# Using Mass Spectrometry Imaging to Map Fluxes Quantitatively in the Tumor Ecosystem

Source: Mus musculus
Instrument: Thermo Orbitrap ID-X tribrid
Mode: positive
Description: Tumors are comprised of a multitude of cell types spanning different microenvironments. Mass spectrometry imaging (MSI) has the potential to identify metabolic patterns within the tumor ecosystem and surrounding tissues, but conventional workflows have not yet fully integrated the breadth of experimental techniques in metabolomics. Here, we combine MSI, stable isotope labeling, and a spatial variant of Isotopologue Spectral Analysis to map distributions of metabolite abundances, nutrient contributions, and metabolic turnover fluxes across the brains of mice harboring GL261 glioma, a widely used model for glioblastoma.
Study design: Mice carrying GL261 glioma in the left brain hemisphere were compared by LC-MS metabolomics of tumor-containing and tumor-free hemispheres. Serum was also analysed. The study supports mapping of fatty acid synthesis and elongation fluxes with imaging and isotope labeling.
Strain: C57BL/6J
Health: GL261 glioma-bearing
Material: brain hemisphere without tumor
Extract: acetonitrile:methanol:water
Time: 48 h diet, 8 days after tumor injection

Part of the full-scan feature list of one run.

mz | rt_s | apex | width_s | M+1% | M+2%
420.857 | 778 | 5.8e3 | 23 | - | -
97.991 | 778 | 5.4e3 | 10 | - | -
794.754 | 778 | 4.4e3 | 24 | - | -
193.133 | 778 | 4.0e3 | 55 | - | -
123.040 | 778 | 3.7e3 | 12 | - | -
418.868 | 778 | 3.7e3 | 21 | - | -
658.783 | 778 | 3.3e3 | 12 | - | -
69.033 | 778 | 3.2e3 | 53 | - | -
200.957 | 778 | 3.2e3 | 21 | - | -
126.066 | 778 | 3.1e3 | 29 | - | -
74.060 | 778 | 3.1e3 | 20 | - | -
636.801 | 778 | 3.1e3 | 22 | - | -
142.086 | 778 | 3.0e3 | 57 | - | -
329.182 | 778 | 2.5e3 | 39 | - | -
640.785 | 778 | 2.3e3 | 8 | - | -
257.149 | 778 | 2.2e3 | 45 | - | -
107.060 | 778 | 2.2e3 | 70 | - | -
418.881 | 780 | 4.6e4 | 14 | - | -
220.932 | 780 | 2.2e4 | 10 | - | -
594.845 | 780 | 1.8e4 | 14 | - | -
298.912 | 780 | 1.1e4 | 23 | - | -
320.894 | 780 | 6.1e3 | 16 | - | -
500.830 | 780 | 5.9e3 | 12 | - | -
478.848 | 780 | 5.3e3 | 12 | - | -
324.866 | 780 | 4.9e3 | 12 | - | -
134.012 | 780 | 4.7e3 | 14 | - | -
342.876 | 780 | 4.0e3 | 14 | - | -
279.960 | 780 | 3.8e3 | 104 | - | -
168.069 | 780 | 3.5e3 | 25 | - | -
680.765 | 780 | 3.2e3 | 8 | - | -
440.853 | 780 | 3.1e3 | 16 | - | -
456.837 | 780 | 2.8e3 | 8 | - | -
365.207 | 780 | 2.7e3 | 35 | - | -
440.863 | 782 | 3.6e4 | 12 | - | -
616.827 | 782 | 1.1e4 | 12 | - | -
638.809 | 782 | 1.0e4 | 10 | - | -
302.884 | 782 | 7.0e3 | 12 | - | -
540.823 | 782 | 6.9e3 | 10 | - | -
280.873 | 782 | 3.0e3 | 12 | - | -
258.891 | 782 | 2.7e3 | 21 | - | -
298.874 | 782 | 2.6e3 | 14 | - | -
462.845 | 784 | 3.0e4 | 12 | - | -
484.827 | 784 | 1.8e4 | 10 | - | -
660.791 | 784 | 8.6e3 | 10 | - | -
682.773 | 784 | 8.0e3 | 8 | - | -
173.479 | 784 | 7.9e3 | 12 | - | -
177.975 | 784 | 6.8e3 | 16 | - | -
100.076 | 784 | 5.7e3 | 12 | - | -
173.081 | 784 | 4.7e3 | 8 | - | -
116.071 | 784 | 3.7e3 | 12 | - | -
322.889 | 784 | 2.8e3 | 21 | - | -
404.850 | 784 | 2.8e3 | 8 | - | -
238.092 | 784 | 2.5e3 | 16 | - | -
370.863 | 786 | 1.9e4 | 23 | - | -
234.912 | 786 | 1.2e4 | 21 | - | -
274.903 | 786 | 1.0e4 | 16 | - | -
568.809 | 786 | 8.6e3 | 10 | - | -
261.121 | 786 | 8.2e3 | 14 | - | -
590.792 | 786 | 7.1e3 | 10 | - | -
506.809 | 786 | 5.2e3 | 12 | - | -
736.774 | 786 | 5.0e3 | 8 | - | -
432.864 | 786 | 4.1e3 | 21 | - | -
97.991 | 786 | 3.5e3 | 31 | - | -
114.055 | 786 | 3.4e3 | 131 | - | -
674.773 | 786 | 3.4e3 | 12 | - | -
266.903 | 786 | 2.4e3 | 18 | - | -
277.180 | 786 | 2.0e3 | 25 | - | -
392.845 | 788 | 2.2e4 | 23 | - | -
454.846 | 788 | 1.4e4 | 25 | - | -
476.828 | 788 | 1.1e4 | 23 | - | -
560.810 | 788 | 8.8e3 | 21 | - | -
644.793 | 788 | 7.6e3 | 21 | - | -
516.846 | 788 | 6.7e3 | 23 | - | -
706.793 | 788 | 6.5e3 | 19 | - | -
684.811 | 788 | 5.1e3 | 23 | - | -
193.095 | 788 | 5.0e3 | 10 | - | -
264.893 | 788 | 3.9e3 | 27 | - | -
576.819 | 788 | 3.1e3 | 16 | - | -
234.913 | 790 | 2.9e4 | 16 | - | -
220.932 | 790 | 2.8e4 | 10 | - | -
274.904 | 790 | 2.7e4 | 14 | - | -
242.913 | 790 | 1.8e4 | 14 | - | -
538.828 | 790 | 1.3e4 | 23 | - | -
129.957 | 790 | 1.2e4 | 8 | - | -
622.811 | 790 | 8.4e3 | 21 | - | -
202.921 | 790 | 5.9e3 | 10 | - | -
132.102 | 790 | 5.7e3 | 12 | - | -
257.948 | 790 | 5.5e3 | 33 | - | -
790.775 | 790 | 5.0e3 | 17 | - | -
145.985 | 790 | 4.9e3 | 16 | - | -
242.912 | 790 | 4.7e3 | 22 | - | -
213.070 | 790 | 4.0e3 | 19 | - | -
691.802 | 790 | 3.8e3 | 14 | - | -
750.756 | 790 | 3.4e3 | 17 | - | -
812.757 | 790 | 3.4e3 | 17 | - | -
186.944 | 790 | 2.5e3 | 12 | - | -
213.073 | 792 | 4.2e4 | 16 | 8 | -
202.925 | 792 | 2.5e4 | 31 | - | -
144.927 | 792 | 1.1e4 | 14 | - | -
131.118 | 792 | 7.2e3 | 16 | - | -
281.948 | 792 | 4.6e3 | 31 | - | -
277.089 | 792 | 3.4e3 | 14 | - | -
607.820 | 792 | 2.7e3 | 14 | - | -
702.793 | 792 | 2.4e3 | 10 | - | -
498.809 | 792 | 2.0e3 | 21 | - | -
716.830 | 794 | 8.1e3 | 14 | - | -
432.838 | 794 | 7.5e3 | 16 | - | -
88.076 | 794 | 6.4e3 | 31 | - | -
103.956 | 794 | 5.9e3 | 10 | - | -
128.947 | 794 | 5.6e3 | 10 | - | -
660.802 | 794 | 4.8e3 | 12 | - | -
125.071 | 794 | 4.4e3 | 29 | - | -
707.812 | 794 | 3.9e3 | 14 | - | -
380.864 | 794 | 3.8e3 | 14 | - | -
581.839 | 794 | 3.5e3 | 14 | - | -
212.033 | 794 | 3.5e3 | 12 | - | -
130.086 | 794 | 3.4e3 | 45 | - | -
561.829 | 794 | 3.4e3 | 14 | - | -
324.878 | 794 | 3.3e3 | 16 | - | -
299.110 | 794 | 3.2e3 | 21 | - | -
494.838 | 794 | 2.2e3 | 16 | - | -
326.874 | 796 | 4.1e4 | 23 | - | -
508.847 | 796 | 2.5e4 | 16 | - | -
318.900 | 796 | 2.4e4 | 14 | - | -
570.847 | 796 | 2.1e4 | 18 | - | -
486.839 | 796 | 1.9e4 | 16 | - | -
592.830 | 796 | 1.9e4 | 18 | - | -
552.811 | 796 | 1.7e4 | 16 | - | -
614.811 | 796 | 1.6e4 | 16 | - | -
698.794 | 796 | 1.2e4 | 12 | - | -
280.914 | 796 | 9.3e3 | 29 | - | -
252.928 | 796 | 9.2e3 | 16 | - | -
632.848 | 796 | 8.7e3 | 18 | - | -
72.081 | 796 | 7.5e3 | 14 | - | -
358.893 | 796 | 7.3e3 | 17 | - | -
299.959 | 796 | 7.0e3 | 31 | - | -
348.881 | 796 | 6.3e3 | 23 | - | -
100.076 | 796 | 6.1e3 | 12 | - | -
95.060 | 796 | 6.0e3 | 23 | - | -
822.795 | 796 | 5.8e3 | 16 | - | -
665.821 | 796 | 5.7e3 | 10 | - | -
728.774 | 796 | 5.6e3 | 17 | - | -
224.906 | 796 | 5.3e3 | 27 | - | -
464.883 | 796 | 5.2e3 | 16 | - | -
541.820 | 796 | 5.0e3 | 12 | - | -
666.775 | 796 | 5.0e3 | 19 | - | -
435.856 | 796 | 4.5e3 | 12 | - | -
884.794 | 796 | 4.1e3 | 16 | - | -
718.802 | 796 | 3.8e3 | 16 | - | -
268.893 | 796 | 3.8e3 | 21 | - | -
314.903 | 796 | 3.7e3 | 12 | - | -
592.804 | 796 | 3.5e3 | 16 | - | -
687.803 | 796 | 3.4e3 | 12 | - | -
623.829 | 796 | 3.4e3 | 16 | - | -
720.775 | 796 | 3.4e3 | 10 | - | -
319.895 | 796 | 3.2e3 | 17 | - | -
143.068 | 796 | 3.2e3 | 18 | - | -
634.821 | 796 | 3.1e3 | 10 | - | -
749.802 | 796 | 3.0e3 | 10 | - | -
768.794 | 796 | 2.9e3 | 17 | - | -
140.971 | 796 | 2.9e3 | 14 | - | -
578.846 | 796 | 2.8e3 | 18 | - | -
499.828 | 796 | 2.4e3 | 12 | - | -
170.950 | 796 | 2.4e3 | 8 | - | -
791.793 | 796 | 2.3e3 | 10 | - | -
68.727 | 796 | 2.1e3 | 10 | - | -
308.886 | 796 | 2.1e3 | 10 | - | -
402.883 | 797 | 3.3e4 | 14 | - | -
208.939 | 797 | 3.0e4 | 14 | - | -
242.913 | 797 | 2.1e4 | 10 | - | -
530.829 | 797 | 2.1e4 | 16 | - | -
486.865 | 797 | 1.9e4 | 14 | - | -
676.812 | 797 | 1.9e4 | 16 | - | -
654.830 | 797 | 1.5e4 | 16 | - | -
173.477 | 797 | 1.3e4 | 25 | - | -
636.793 | 797 | 7.5e3 | 14 | - | -
380.867 | 797 | 7.5e3 | 14 | - | -
302.896 | 797 | 7.3e3 | 23 | - | -
202.921 | 797 | 7.1e3 | 14 | - | -
738.812 | 797 | 6.0e3 | 18 | - | -
760.793 | 797 | 5.5e3 | 14 | - | -
113.107 | 797 | 5.1e3 | 21 | - | -
548.866 | 797 | 4.9e3 | 18 | - | -
304.892 | 797 | 4.6e3 | 23 | - | -
519.838 | 797 | 4.3e3 | 16 | - | -
526.884 | 797 | 3.9e3 | 12 | - | -
96.044 | 797 | 3.8e3 | 37 | - | -
587.811 | 797 | 3.6e3 | 14 | - | -
282.910 | 797 | 3.5e3 | 23 | - | -
93.040 | 797 | 3.3e3 | 29 | - | -
612.839 | 797 | 3.1e3 | 10 | - | -
550.838 | 797 | 3.1e3 | 14 | - | -
128.943 | 797 | 3.1e3 | 10 | - | -
477.846 | 797 | 2.8e3 | 16 | - | -
466.843 | 797 | 2.7e3 | 14 | - | -
128.962 | 797 | 2.3e3 | 12 | - | -
180.964 | 797 | 2.2e3 | 21 | - | -
844.777 | 797 | 2.1e3 | 12 | - | -
461.837 | 797 | 2.1e3 | 16 | - | -
168.944 | 799 | 4.4e4 | 10 | - | -
145.985 | 799 | 5.9e3 | 12 | - | -
86.060 | 799 | 5.6e3 | 14 | - | -
84.911 | 799 | 4.9e3 | 20 | - | -
603.820 | 799 | 4.6e3 | 16 | - | -
130.966 | 799 | 4.4e3 | 14 | - | -
782.776 | 799 | 4.4e3 | 18 | - | -
800.812 | 799 | 4.4e3 | 14 | - | -
175.119 | 799 | 3.5e3 | 29 | - | -
600.828 | 799 | 3.3e3 | 19 | - | -
132.965 | 799 | 3.2e3 | 31 | - | -
222.939 | 799 | 2.7e3 | 35 | - | -
292.908 | 799 | 2.4e3 | 19 | - | -
184.919 | 801 | 1.1e4 | 10 | - | -
121.086 | 801 | 8.9e3 | 14 | - | -
131.118 | 801 | 7.1e3 | 16 | - | -
111.055 | 801 | 4.2e3 | 25 | - | -
99.066 | 801 | 3.7e3 | 35 | - | -
203.183 | 801 | 3.4e3 | 35 | - | -
203.955 | 801 | 2.9e3 | 19 | - | -
733.793 | 801 | 2.5e3 | 14 | - | -
382.879 | 801 | 2.4e3 | 17 | - | -
146.925 | 803 | 8.2e3 | 10 | - | -
87.044 | 803 | 4.5e3 | 16 | - | -
221.939 | 803 | 2.7e3 | 29 | - | -
356.856 | 805 | 3.8e4 | 8 | - | -
396.849 | 805 | 2.0e4 | 8 | - | -
462.821 | 805 | 1.1e4 | 10 | - | -
173.478 | 805 | 9.8e3 | 26 | - | -
78.955 | 805 | 9.4e3 | 8 | - | -
440.838 | 805 | 7.6e3 | 8 | - | -
103.956 | 805 | 7.4e3 | 12 | - | -
374.917 | 805 | 6.4e3 | 14 | - | -
252.890 | 805 | 6.3e3 | 8 | - | -
418.856 | 805 | 5.2e3 | 8 | - | -
524.821 | 805 | 5.1e3 | 8 | - | -
224.912 | 805 | 5.0e3 | 10 | - | -
184.920 | 807 | 3.5e4 | 8 | - | -
280.873 | 807 | 3.4e4 | 10 | - | -
302.855 | 807 | 2.9e4 | 8 | - | -
372.830 | 807 | 2.3e4 | 8 | - | -
146.926 | 807 | 1.8e4 | 8 | - | -
342.847 | 807 | 1.6e4 | 10 | - | -
84.911 | 807 | 1.6e4 | 14 | - | -
412.823 | 807 | 1.1e4 | 8 | - | -
478.794 | 807 | 8.1e3 | 8 | - | -
408.819 | 807 | 6.1e3 | 8 | - | -
139.123 | 807 | 6.0e3 | 57 | - | -
86.909 | 807 | 5.9e3 | 10 | - | -
83.060 | 807 | 5.6e3 | 25 | - | -
103.075 | 807 | 5.4e3 | 23 | - | -
292.882 | 807 | 5.3e3 | 8 | - | -
194.117 | 807 | 2.1e3 | 14 | - | -
266.866 | 809 | 4.4e4 | 8 | - | -
306.858 | 809 | 3.4e4 | 10 | - | -
258.891 | 809 | 3.2e4 | 10 | - | -
318.829 | 809 | 1.8e4 | 8 | - | -
78.956 | 809 | 1.8e4 | 12 | - | -
388.804 | 809 | 1.4e4 | 8 | - | -
358.821 | 809 | 1.1e4 | 8 | - | -
104.071 | 809 | 7.4e3 | 14 | - | -
202.228 | 809 | 6.9e3 | 69 | - | -
268.864 | 809 | 5.7e3 | 8 | - | -
434.855 | 809 | 5.7e3 | 10 | - | -
177.975 | 809 | 5.7e3 | 16 | - | -
95.060 | 809 | 5.5e3 | 10 | - | -
112.050 | 809 | 5.3e3 | 26 | - | -
89.060 | 809 | 5.0e3 | 21 | - | -
296.888 | 809 | 4.0e3 | 10 | - | -
238.907 | 809 | 3.6e3 | 10 | - | -
74.060 | 809 | 2.6e3 | 27 | - | -
200.891 | 809 | 2.3e3 | 8 | - | -
236.909 | 811 | 4.3e4 | 14 | - | -
296.847 | 811 | 2.6e4 | 12 | - | -
322.832 | 811 | 2.4e4 | 10 | - | -
200.894 | 811 | 2.3e4 | 12 | - | -
212.092 | 811 | 1.7e4 | 14 | - | -
404.778 | 811 | 1.3e4 | 8 | - | -
284.838 | 811 | 9.8e3 | 8 | - | -
374.795 | 811 | 9.6e3 | 8 | - | -
72.081 | 811 | 8.9e3 | 30 | - | -
100.076 | 811 | 6.8e3 | 24 | - | -
324.830 | 811 | 5.2e3 | 8 | - | -
86.060 | 811 | 5.1e3 | 16 | - | -
130.966 | 811 | 4.9e3 | 24 | - | -
104.037 | 811 | 4.7e3 | 18 | - | -
113.071 | 811 | 4.6e3 | 27 | - | -
123.080 | 811 | 4.6e3 | 46 | - | -
188.070 | 811 | 4.4e3 | 41 | - | -
298.845 | 811 | 3.9e3 | 12 | - | -
466.778 | 811 | 3.7e3 | 6 | - | -
202.892 | 811 | 3.7e3 | 8 | - | -
127.087 | 811 | 2.4e3 | 42 | - | -
282.840 | 813 | 4.2e4 | 12 | - | -
274.865 | 813 | 4.0e4 | 28 | - | -
338.806 | 813 | 2.5e4 | 10 | - | -
334.803 | 813 | 1.6e4 | 12 | - | -
420.752 | 813 | 1.0e4 | 14 | - | -
121.086 | 813 | 1.0e4 | 22 | - | -
114.091 | 813 | 7.0e3 | 14 | - | -
145.985 | 813 | 6.6e3 | 32 | - | -
390.769 | 813 | 6.5e3 | 22 | - | -
382.796 | 813 | 5.9e3 | 14 | - | -
276.863 | 813 | 5.7e3 | 28 | - | -
252.878 | 813 | 5.5e3 | 12 | - | -
218.866 | 813 | 5.5e3 | 12 | - | -
340.804 | 813 | 5.1e3 | 12 | - | -
482.752 | 813 | 4.5e3 | 8 | - | -
111.092 | 813 | 4.2e3 | 69 | - | -
336.801 | 813 | 3.7e3 | 10 | - | -
171.149 | 813 | 3.6e3 | 29 | - | -
476.718 | 813 | 3.2e3 | 14 | - | -
422.750 | 813 | 2.9e3 | 16 | - | -
412.777 | 813 | 2.6e3 | 18 | - | -
582.708 | 813 | 2.3e3 | 10 | - | -
312.821 | 815 | 2.7e4 | 24 | - | -
216.868 | 815 | 2.2e4 | 16 | - | -
350.777 | 815 | 2.0e4 | 22 | - | -
300.812 | 815 | 1.5e4 | 16 | - | -
122.095 | 815 | 1.5e4 | 20 | - | -
160.898 | 815 | 1.0e4 | 12 | - | -
356.778 | 815 | 8.8e3 | 14 | - | -
406.743 | 815 | 8.0e3 | 18 | - | -
398.770 | 815 | 6.9e3 | 14 | - | -
314.819 | 815 | 5.8e3 | 22 | - | -
277.095 | 815 | 5.6e3 | 28 | - | -
96.927 | 815 | 5.3e3 | 16 | - | -
298.808 | 815 | 5.0e3 | 14 | - | -
116.071 | 815 | 4.0e3 | 33 | - | -
408.741 | 815 | 3.9e3 | 18 | - | -
277.972 | 815 | 3.6e3 | 14 | - | -
520.708 | 815 | 3.0e3 | 12 | - | -
534.715 | 815 | 2.8e3 | 14 | - | -
354.773 | 815 | 2.7e3 | 16 | - | -
298.813 | 817 | 4.8e4 | 16 | - | -
96.928 | 817 | 2.5e4 | 14 | - | -
354.780 | 817 | 2.4e4 | 14 | - | -
254.881 | 817 | 1.1e4 | 22 | - | -
436.726 | 817 | 7.8e3 | 16 | - | -
414.744 | 817 | 6.6e3 | 12 | - | -
89.060 | 817 | 5.8e3 | 22 | - | -
290.834 | 817 | 5.8e3 | 10 | - | -
312.862 | 817 | 5.4e3 | 20 | - | -
234.840 | 817 | 5.2e3 | 12 | - | -
88.076 | 817 | 4.6e3 | 8 | - | -
314.782 | 817 | 4.1e3 | 8 | - | -
660.683 | 817 | 3.1e3 | 14 | - | -
560.726 | 817 | 3.0e3 | 10 | - | -
93.040 | 817 | 3.0e3 | 30 | - | -
273.922 | 817 | 3.0e3 | 14 | - | -
614.657 | 817 | 2.9e3 | 10 | - | -
400.768 | 817 | 2.8e3 | 14 | - | -
500.724 | 817 | 2.8e3 | 10 | - | -
676.657 | 817 | 2.7e3 | 8 | - | -
438.724 | 817 | 2.5e3 | 16 | - | -
75.055 | 817 | 2.1e3 | 59 | - | -
662.681 | 817 | 2.1e3 | 8 | - | -
370.754 | 819 | 2.1e4 | 12 | - | -
316.786 | 819 | 1.7e4 | 12 | - | -
232.842 | 819 | 1.7e4 | 16 | - | -
366.751 | 819 | 1.5e4 | 14 | - | -
330.793 | 819 | 1.1e4 | 16 | - | -
372.752 | 819 | 8.4e3 | 12 | - | -
180.871 | 819 | 7.7e3 | 12 | - | -
229.047 | 819 | 7.3e3 | 30 | - | -
450.733 | 819 | 7.1e3 | 16 | - | -
352.775 | 819 | 5.5e3 | 20 | - | -
514.700 | 819 | 5.1e3 | 14 | - | -
428.751 | 819 | 4.8e3 | 14 | - | -
234.872 | 819 | 4.8e3 | 14 | - | -
99.055 | 819 | 4.2e3 | 20 | - | -
84.044 | 819 | 3.8e3 | 18 | - | -
452.700 | 819 | 3.8e3 | 12 | - | -
536.682 | 819 | 3.5e3 | 12 | - | -
612.690 | 819 | 3.5e3 | 16 | - | -
179.035 | 819 | 3.4e3 | 28 | - | -
206.154 | 819 | 3.1e3 | 18 | - | -
243.981 | 819 | 2.9e3 | 16 | - | -
416.742 | 819 | 2.9e3 | 12 | - | -
318.783 | 819 | 2.7e3 | 10 | - | -
315.084 | 819 | 2.5e3 | 28 | - | -
576.701 | 819 | 2.3e3 | 10 | - | -
452.730 | 819 | 2.2e3 | 12 | - | -
642.671 | 819 | 2.1e3 | 12 | - | -
424.715 | 819 | 2.1e3 | 10 | - | -
476.744 | 819 | 2.1e3 | 10 | - | -
388.774 | 819 | 2.0e3 | 10 | - | -
328.795 | 821 | 3.7e4 | 16 | - | -
292.837 | 821 | 1.4e4 | 18 | - | -
178.975 | 821 | 6.7e3 | 24 | - | -
95.060 | 821 | 6.0e3 | 18 | - | -
315.933 | 821 | 5.9e3 | 26 | - | -
466.707 | 821 | 5.5e3 | 14 | - | -
368.749 | 821 | 5.4e3 | 14 | - | -
103.075 | 821 | 5.3e3 | 10 | - | -
498.726 | 821 | 5.2e3 | 12 | - | -
83.060 | 821 | 5.1e3 | 12 | - | -
564.697 | 821 | 4.1e3 | 16 | - | -
104.037 | 821 | 3.8e3 | 18 | - | -
550.690 | 821 | 3.5e3 | 14 | - | -
422.717 | 821 | 3.4e3 | 14 | - | -
